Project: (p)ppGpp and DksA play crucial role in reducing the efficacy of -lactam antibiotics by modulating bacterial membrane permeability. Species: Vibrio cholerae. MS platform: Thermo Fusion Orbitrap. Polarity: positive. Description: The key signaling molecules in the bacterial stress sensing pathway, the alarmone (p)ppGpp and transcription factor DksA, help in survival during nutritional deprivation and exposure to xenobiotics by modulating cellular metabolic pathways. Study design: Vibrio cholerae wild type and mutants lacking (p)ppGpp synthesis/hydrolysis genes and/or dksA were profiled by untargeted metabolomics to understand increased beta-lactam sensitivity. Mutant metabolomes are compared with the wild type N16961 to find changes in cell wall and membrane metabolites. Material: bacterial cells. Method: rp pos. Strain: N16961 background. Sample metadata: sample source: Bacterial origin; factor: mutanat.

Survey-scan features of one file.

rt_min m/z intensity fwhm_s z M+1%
1.43 236.0765 4.5e3 11 - -
1.43 253.1799 4.1e3 25 - -
1.46 171.0264 1.1e4 9 - -
1.46 131.0339 7.8e3 12 - -
1.46 221.0844 7.3e3 168 - -
1.46 303.1664 6.1e3 12 - -
1.46 161.9696 5.8e3 147 - -
1.46 313.2140 4.6e3 18 - -
1.46 242.2196 4.1e3 11 - -
1.46 146.9739 3.8e3 11 - -
1.49 100.0394 4.9e3 34 - -
1.49 469.0988 4.3e3 16 - -
1.49 95.0605 3.7e3 28 - -
1.52 220.0816 1.7e4 14 - -
1.52 463.1459 1.5e4 385 - -
1.52 171.1016 6.3e3 43 - -
1.52 240.1652 5.7e3 19 - -
1.52 193.1216 5.4e3 27 - -
1.52 119.0704 4.7e3 32 - -
1.52 341.3051 4.5e3 14 - -
1.52 174.0761 3.9e3 19 - -
1.55 240.1078 2.1e4 9 - -
1.55 151.0754 1.6e4 143 - -
1.55 187.0601 1.3e4 11 - -
1.55 136.9532 1.2e4 14 - -
1.55 255.2683 1.1e4 184 - -
1.55 77.0598 1.0e4 16 - -
1.55 165.1638 6.9e3 78 - -
1.55 181.0287 6.0e3 69 - -
1.55 430.0887 5.6e3 78 - -
1.55 520.1389 4.7e3 21 - -
1.55 225.1486 4.6e3 16 - -
1.55 172.1413 4.4e3 23 - -
1.55 81.0449 4.4e3 12 - -
1.55 163.0390 4.1e3 11 - -
1.55 142.1672 4.1e3 32 - -
1.55 235.1904 3.6e3 9 - -
1.58 275.1350 2.8e4 21 - -
1.58 205.0707 2.6e4 12 - -
1.58 183.1744 1.9e4 232 - -
1.58 141.0910 1.4e4 19 - -
1.58 307.0337 9.7e3 9 - -
1.58 276.9868 9.6e3 12 - -
1.58 183.1015 9.1e3 14 - -
1.58 126.0551 7.1e3 186 - -
1.58 236.9982 5.3e3 11 - -
1.58 431.0681 4.5e3 12 - -
1.58 106.0042 3.9e3 12 - -
1.58 161.1173 3.2e3 12 - -
1.61 210.0608 1.5e4 14 - -
1.61 167.1067 1.4e4 113 - -
1.61 193.1217 6.1e3 30 - -
1.61 201.1849 4.9e3 73 - -
1.61 129.0659 4.7e3 14 - -
1.61 251.2006 4.1e3 28 - -
1.61 153.0547 4.0e3 27 - -
1.64 381.1018 2.5e4 7 - -
1.64 129.0183 1.2e4 14 - -
1.64 253.2527 7.0e3 156 - -
1.64 300.0613 6.9e3 142 - -
1.64 351.0550 6.4e3 9 - -
1.64 147.0289 5.0e3 14 - -
1.67 205.1183 1.3e4 14 - -
1.67 298.1147 1.0e4 11 - -
1.67 274.0815 9.2e3 9 - -
1.67 224.1143 8.0e3 14 - -
1.67 411.2968 6.9e3 7 - -
1.67 137.0657 6.6e3 7 - -
1.67 137.0262 6.6e3 7 - -
1.67 175.0237 5.3e3 11 - -
1.67 375.2368 5.1e3 11 - -
1.67 100.1122 4.9e3 23 - -
1.70 138.0429 3.8e4 11 - -
1.70 216.1706 2.1e4 23 - -
1.70 311.0403 1.4e4 9 - -
1.70 477.0421 1.1e4 9 - -
1.70 220.9983 1.1e4 11 - -
1.70 419.2630 1.1e4 11 - -
1.70 250.1298 7.1e3 9 - -
1.70 253.0149 5.3e3 9 - -
1.70 357.0369 5.2e3 7 - -
1.70 278.1833 5.0e3 48 - -
1.70 142.1308 4.6e3 27 - -
1.70 119.0353 4.2e3 11 - -
1.70 251.2370 4.1e3 34 - -
1.70 285.2425 3.6e3 18 - -
1.73 247.1289 2.0e4 14 - -
1.73 433.2788 1.9e4 11 - -
1.73 224.0778 1.7e4 18 - -
1.73 296.0635 1.6e4 11 - -
1.73 374.1033 9.4e3 69 - -
1.76 229.1547 1.2e4 18 - -
1.76 299.2945 9.9e3 175 - -
1.76 181.0098 6.4e3 9 - -
1.76 205.1223 5.9e3 136 - -
1.76 465.1276 3.5e3 21 - -
1.79 165.0910 3.7e4 58 - -
1.79 129.0533 7.5e3 25 - -
1.79 180.0880 7.3e3 12 - -
1.79 110.1046 7.3e3 216 - -
1.79 129.0546 7.1e3 23 - -
1.79 189.0006 5.6e3 113 - -
1.79 236.2091 4.2e3 35 - -
1.82 227.2370 1.2e4 190 - -
1.82 163.1118 1.0e4 195 - -
1.82 344.0912 5.1e3 18 - -
1.82 164.9845 5.0e3 23 - -
1.82 239.1490 4.8e3 37 - -
1.82 107.9506 4.8e3 27 - -
1.82 272.2666 4.4e3 16 - -
1.82 392.2878 3.8e3 19 - -
1.82 179.1063 3.7e3 7 - -
1.84 152.0319 1.9e4 11 - -
1.84 246.1449 9.8e3 11 - -
1.84 191.1795 4.7e3 23 - -
1.84 237.1849 4.4e3 21 - -
1.84 143.9591 4.3e3 43 - -
1.84 286.2823 4.2e3 18 - -
1.84 139.0390 3.8e3 21 - -
1.84 151.9746 3.4e3 16 - -
1.87 130.9652 2.0e4 21 - -
1.87 127.0754 1.9e4 197 - -
1.87 162.0583 1.1e4 9 - -
1.87 122.0682 1.1e4 78 - -
1.87 166.0724 1.0e4 11 - -
1.87 277.2487 9.8e3 112 - -
1.87 151.1482 8.9e3 170 - -
1.87 100.0839 7.9e3 168 - -
1.87 265.2527 6.9e3 143 - -
1.87 187.0965 6.6e3 73 - -
1.87 97.0077 6.0e3 87 - -
1.87 100.0758 5.3e3 117 - -
1.87 241.1799 4.9e3 51 - -
1.87 242.2196 4.0e3 21 - -
1.87 289.2374 3.3e3 18 - -
1.90 290.1347 8.3e3 14 - -
1.90 179.1061 5.0e3 11 - -
1.90 197.1173 4.8e3 21 - -
1.90 145.0860 3.9e3 18 - -
1.90 195.9665 3.4e3 23 - -
1.93 149.9610 3.7e4 145 - -
1.93 136.9532 1.7e4 105 - -
1.93 298.0861 8.6e3 205 - -
1.93 91.0391 7.8e3 78 - -
1.93 277.2649 7.7e3 128 - -
1.93 449.1218 5.4e3 18 - -
1.93 301.0587 4.5e3 16 - -
1.93 158.0813 4.0e3 14 - -
1.93 158.1257 3.8e3 50 - -
1.96 176.9845 6.0e3 67 - -
1.96 119.0704 5.6e3 71 - -
1.96 280.0968 5.4e3 23 - -
1.96 115.0503 4.5e3 28 - -
1.96 267.2319 4.4e3 14 - -
1.96 139.1393 3.7e3 16 - -
1.99 359.3156 1.2e4 191 - -
1.99 266.0425 9.8e3 7 - -
1.99 233.1133 6.9e3 12 - -
1.99 112.0839 4.9e3 16 - -
1.99 143.0816 4.4e3 28 - -
1.99 375.1015 4.0e3 51 - -
1.99 141.0139 4.0e3 16 - -
2.02 158.1540 1.7e4 16 - -
2.02 169.0860 6.3e3 214 - -
2.02 211.1329 5.1e3 99 - -
2.02 464.1310 4.3e3 28 - -
2.02 111.0554 3.7e3 12 - -
2.02 189.1638 3.5e3 11 - -
2.05 139.0503 1.1e4 18 - -
2.05 149.0962 8.3e3 207 - -
2.05 136.1050 4.8e3 106 - -
2.05 302.1721 4.8e3 14 - -
2.05 226.1590 4.2e3 25 - -
2.05 177.1274 3.9e3 48 - -
2.08 332.0755 1.8e4 21 - -
2.08 183.1015 1.1e4 30 - -
2.08 163.0182 1.1e4 186 - -
2.08 171.1016 8.5e3 64 - -
2.08 431.0682 6.8e3 119 - -
2.08 556.1381 5.3e3 11 - -
2.08 203.0811 5.2e3 16 - -
2.08 141.0547 4.7e3 62 - -
2.08 200.1756 4.6e3 9 - -
2.08 96.0890 4.4e3 60 - -
2.08 141.0660 4.4e3 27 - -
2.08 316.1333 4.2e3 18 - -
2.08 138.0550 4.2e3 9 - -
2.08 442.3011 4.0e3 32 - -
2.08 250.2013 3.8e3 27 - -
2.08 609.0927 3.6e3 9 - -
2.08 189.1122 3.2e3 11 - -
2.11 190.0710 9.5e3 9 - -
2.11 235.2462 8.4e3 161 - -
2.11 212.0529 7.4e3 9 - -
2.11 177.0071 5.7e3 25 - -
2.11 297.2789 4.6e3 51 - -
2.11 163.0606 4.0e3 44 - -
2.11 145.0347 3.7e3 25 - -
2.11 251.2006 3.6e3 11 - -
2.14 170.0812 5.2e3 11 - -
2.14 257.2111 4.2e3 34 - -
2.14 234.9518 4.1e3 30 - -
2.14 142.9387 3.6e3 14 - -
2.14 207.1369 3.5e3 16 - -
2.14 252.1888 3.0e3 16 - -
2.17 217.1183 1.9e4 18 - -
2.17 163.9403 9.6e3 99 - -
2.17 141.0149 7.1e3 21 - -
2.17 161.1173 5.2e3 32 - -
2.17 383.1678 5.1e3 34 - -
2.17 181.0852 4.4e3 25 - -
2.17 172.1414 4.2e3 11 - -
2.20 356.0692 1.1e4 190 - -
2.20 202.9863 1.0e4 7 - -
2.20 101.0235 8.8e3 11 - -
2.20 214.0897 7.8e3 85 - -
2.20 248.9674 6.3e3 71 - -
2.20 100.1122 5.9e3 37 - -
2.20 243.2319 5.7e3 60 - -
2.20 86.1047 5.7e3 124 - -
2.20 188.1156 5.3e3 16 - -
2.20 187.1693 5.3e3 90 - -
2.20 225.1486 5.3e3 135 - -
2.20 278.1833 5.1e3 64 - -
2.20 100.0394 4.9e3 12 - -
2.20 173.0796 4.8e3 50 - -
2.20 404.1273 4.5e3 16 - -
2.20 228.0302 4.2e3 11 - -
2.20 70.0653 4.1e3 16 - -
2.20 113.9638 4.1e3 11 - -
2.20 104.0344 3.7e3 28 - -
2.23 375.0952 1.6e4 181 - -
2.23 258.2509 6.2e3 128 - -
2.23 90.0632 5.7e3 25 - -
2.23 179.1066 5.6e3 16 - -
2.23 286.0898 5.5e3 9 - -
2.23 256.1600 4.9e3 73 - -
2.23 203.1431 4.6e3 58 - -
2.23 158.0029 4.5e3 18 - -
2.23 465.1276 4.0e3 16 - -
2.23 245.9490 3.2e3 18 - -
2.23 264.1078 3.0e3 11 - -
2.23 617.1976 3.0e3 16 - -
2.26 197.1900 9.5e3 298 - -
2.26 125.1326 7.5e3 284 - -
2.26 165.1274 6.7e3 143 - -
2.26 161.0961 6.5e3 124 - -
2.26 313.2141 4.2e3 11 - -
2.26 195.9665 4.0e3 18 - -
2.29 253.2164 1.0e4 90 - -
2.29 143.9591 4.6e3 73 - -
2.29 152.0166 3.9e3 60 - -
2.32 299.2581 1.5e4 253 - -
2.32 159.1380 1.2e4 191 - -
2.32 164.9481 1.1e4 113 - -
2.32 375.1016 5.6e3 25 - -
2.32 131.9505 4.9e3 92 - -
2.32 392.2878 3.6e3 44 - -
2.35 357.0670 9.0e3 135 - -
2.35 225.0430 6.7e3 184 - -
2.35 373.0807 5.8e3 43 - -
2.35 165.1387 5.6e3 174 - -
2.35 151.0088 4.8e3 41 - -
2.35 174.0762 4.0e3 18 - -
2.35 428.3819 3.9e3 9 - -
2.38 278.5726 2.1e4 25 - -
2.38 130.9652 1.9e4 19 - -
2.38 106.9921 1.1e4 105 - -
2.38 132.0656 1.0e4 445 - -
2.41 152.9975 1.4e4 105 - -
2.41 352.0364 7.9e3 14 - -
2.41 137.0598 7.9e3 140 - -
2.41 193.1223 7.0e3 122 - -
2.41 237.1844 5.8e3 43 - -
2.41 631.0764 5.3e3 7 - -
2.41 133.0496 4.9e3 9 - -
2.41 286.2822 4.8e3 55 - -
2.41 112.0758 3.9e3 14 - -
2.44 489.1465 3.8e4 12 1 21
2.44 345.0018 1.8e4 14 - -
2.44 325.0175 1.6e4 12 - -
2.44 283.0328 1.4e4 12 - -
2.44 269.1608 1.2e4 9 - -
2.44 334.9729 1.1e4 12 - -
2.44 573.0991 8.1e3 12 - -
2.44 383.0336 7.9e3 14 - -
2.44 189.1234 7.5e3 7 - -
2.44 218.2196 6.5e3 73 - -
2.44 585.0733 6.2e3 9 - -
2.44 142.1672 5.2e3 80 - -
2.44 179.1066 5.1e3 35 - -
2.44 153.0545 4.8e3 64 - -
2.44 347.0401 4.5e3 9 - -
2.44 139.1393 4.3e3 14 - -
2.46 313.0518 2.1e4 14 - -
2.46 107.0856 1.3e4 365 - -
2.46 315.0404 1.2e4 12 - -
2.46 133.1012 1.2e4 122 - -
2.46 75.0806 8.6e3 138 - -
2.46 533.1104 6.8e3 11 - -
2.46 159.0652 5.7e3 108 - -
2.46 579.0425 5.2e3 9 - -
2.46 128.1071 4.4e3 92 - -
2.46 265.2163 3.9e3 14 - -
2.46 365.0231 3.9e3 12 - -
2.49 105.0034 2.4e4 136 - -
2.49 343.9938 2.3e4 12 - -
2.49 513.1046 1.2e4 11 - -
2.49 609.0926 6.7e3 14 - -
2.49 569.0870 6.3e3 9 - -
2.49 226.1590 3.7e3 34 - -
2.52 281.0511 1.2e4 204 - -
2.52 223.1603 6.4e3 53 - -
2.52 160.0969 4.2e3 18 - -
2.52 206.0668 3.0e3 18 - -
2.52 163.0754 2.9e3 9 - -
2.55 134.9869 1.5e4 113 - -
2.55 141.0910 1.3e4 21 - -
2.55 284.2666 1.0e4 227 - -
2.55 149.0449 9.0e3 142 - -
2.55 184.9693 8.7e3 89 - -
2.55 103.0391 6.8e3 156 - -
2.55 313.2140 4.3e3 30 - -
2.55 124.1203 3.7e3 12 - -
2.55 197.1169 3.7e3 27 - -
2.58 205.1951 2.0e4 443 - -
2.58 86.9929 1.4e4 138 - -
2.58 107.0009 5.4e3 92 - -
2.58 179.1795 4.1e3 37 - -
2.61 177.9560 2.5e4 147 - -
2.61 125.0026 9.9e3 97 - -
2.61 241.2526 4.3e3 9 - -
2.61 72.0890 3.4e3 21 - -
2.64 224.0670 1.8e4 151 - -
2.64 455.4073 8.7e3 85 - -
2.64 535.1885 6.3e3 16 - -
2.64 226.0451 6.1e3 9 - -
2.64 174.1278 5.8e3 159 - -
2.64 119.0492 3.8e3 7 - -
2.67 130.9652 2.2e4 18 - -
2.67 249.1850 1.8e4 177 1 25
2.67 141.0909 9.8e3 7 - -
2.67 246.1449 8.4e3 9 - -
2.67 146.9740 5.0e3 133 - -
2.67 112.0839 4.9e3 16 - -
2.67 139.0390 4.9e3 23 - -
2.67 175.1116 3.8e3 35 - -
2.70 123.0442 1.4e4 14 - -
2.70 266.0336 5.5e3 7 - -
2.70 153.0339 4.7e3 14 - -
2.70 267.2683 4.4e3 12 - -
2.73 171.1744 1.1e4 193 - -
2.73 90.9478 1.1e4 133 - -
2.73 135.9454 9.5e3 94 - -
2.73 406.3528 8.8e3 7 - -
2.73 213.2213 8.5e3 128 - -
2.73 144.1384 8.0e3 188 - -
2.73 128.1152 5.8e3 179 - -
2.76 171.1015 7.7e3 23 - -
2.76 272.2302 5.3e3 35 - -
2.76 594.1582 4.9e3 66 - -
2.79 118.9427 3.2e4 124 - -
2.79 183.1014 9.2e3 7 - -
2.79 374.1032 8.0e3 106 - -
2.79 299.1264 7.8e3 99 - -
2.79 229.1799 5.8e3 108 - -
2.79 383.1678 5.6e3 30 - -
2.79 239.1490 5.3e3 27 - -
2.79 139.1392 5.2e3 12 - -
2.79 107.9669 4.5e3 23 - -
2.79 95.0493 4.1e3 82 - -
2.82 141.0909 1.2e4 11 - -
2.82 173.1537 8.1e3 184 - -
2.82 81.0449 5.2e3 67 - -
2.82 187.0965 4.7e3 23 - -
2.82 278.2327 4.5e3 11 - -
2.82 179.1795 4.4e3 12 - -
2.82 442.3010 4.4e3 28 - -
2.82 253.1800 4.0e3 19 - -
2.82 107.9505 4.0e3 28 - -
2.82 231.1592 3.6e3 16 - -
2.82 234.9517 3.6e3 14 - -
2.85 120.9809 2.5e4 159 - -
2.85 139.1482 1.1e4 73 - -
2.85 185.1649 6.1e3 14 - -
2.85 194.1621 5.3e3 80 - -
2.85 237.1838 5.0e3 50 - -
2.85 106.0042 4.7e3 37 - -
2.85 160.0969 4.0e3 18 - -
2.85 251.2370 3.9e3 46 - -
2.88 219.1339 1.9e4 9 - -
2.88 299.1003 9.4e3 9 - -
2.88 248.9674 7.7e3 80 - -
2.88 155.1342 3.9e3 19 - -
2.88 161.1325 3.4e3 19 - -
2.91 132.9983 1.1e4 131 - -
2.91 163.1482 5.8e3 204 - -
2.94 167.9716 8.5e3 58 - -
2.94 100.0394 6.3e3 85 - -
2.94 83.0493 5.7e3 119 - -
